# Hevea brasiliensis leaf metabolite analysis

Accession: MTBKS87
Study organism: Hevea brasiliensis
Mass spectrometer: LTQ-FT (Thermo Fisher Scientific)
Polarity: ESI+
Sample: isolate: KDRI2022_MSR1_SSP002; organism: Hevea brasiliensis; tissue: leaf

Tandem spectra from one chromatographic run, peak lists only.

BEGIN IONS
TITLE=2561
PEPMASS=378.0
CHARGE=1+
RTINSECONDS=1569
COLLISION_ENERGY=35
310.0 100
END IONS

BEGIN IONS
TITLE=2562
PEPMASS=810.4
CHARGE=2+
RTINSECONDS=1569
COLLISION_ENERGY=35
666.1 25
679.8 49
680.5 44
722.5 16
723.1 9
736.4 100
737.0 76
788.1 29
793.6 11
1065.4 12
1164.5 29
1165.5 14
1221.5 11
1222.6 7
END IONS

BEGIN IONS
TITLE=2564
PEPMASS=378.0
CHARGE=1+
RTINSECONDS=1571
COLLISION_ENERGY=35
310.0 100
END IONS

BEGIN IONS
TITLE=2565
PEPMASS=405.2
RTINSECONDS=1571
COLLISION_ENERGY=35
207.1 17
273.2 100
275.1 65
301.2 9
315.2 40
317.2 19
323.9 14
332.9 11
339.1 38
356.9 14
359.3 10
375.0 30
387.2 17
396.1 25
END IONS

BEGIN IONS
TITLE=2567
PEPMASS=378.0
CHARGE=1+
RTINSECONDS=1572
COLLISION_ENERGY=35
310.0 100
END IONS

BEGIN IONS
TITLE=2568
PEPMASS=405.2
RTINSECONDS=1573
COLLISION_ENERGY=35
208.1 17
219.2 18
225.0 21
226.0 26
273.2 100
275.1 74
301.3 22
315.3 54
317.2 28
323.7 28
339.1 60
357.2 27
375.0 28
387.2 30
END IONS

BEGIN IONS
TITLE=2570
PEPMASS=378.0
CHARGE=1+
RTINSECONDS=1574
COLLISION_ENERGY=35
310.0 100
END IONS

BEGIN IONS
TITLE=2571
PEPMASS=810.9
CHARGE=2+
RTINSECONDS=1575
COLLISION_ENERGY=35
665.9 11
666.5 7
679.9 40
680.5 22
722.7 17
736.6 100
737.4 10
788.1 18
793.2 10
1065.5 9
1164.5 18
1165.6 10
1221.5 7
1222.6 5
END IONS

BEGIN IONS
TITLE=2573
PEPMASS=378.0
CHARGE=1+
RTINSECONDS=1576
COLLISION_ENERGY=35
310.0 100
END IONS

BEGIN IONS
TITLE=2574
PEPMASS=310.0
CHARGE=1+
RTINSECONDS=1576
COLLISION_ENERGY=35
175.1 2
177.0 6
180.0 3
202.1 11
203.9 19
208.1 5
209.1 5
211.2 3
244.0 27
245.3 8
246.1 57
247.1 8
267.9 52
282.1 100
END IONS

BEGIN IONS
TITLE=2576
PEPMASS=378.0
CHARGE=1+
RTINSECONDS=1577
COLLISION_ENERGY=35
310.0 100
END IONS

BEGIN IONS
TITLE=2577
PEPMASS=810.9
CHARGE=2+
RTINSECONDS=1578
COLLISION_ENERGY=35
666.1 26
679.8 53
680.4 43
722.4 12
723.1 12
727.7 7
736.4 100
737.0 77
788.1 33
793.6 13
1065.5 13
1164.5 28
1165.6 15
1221.5 14
END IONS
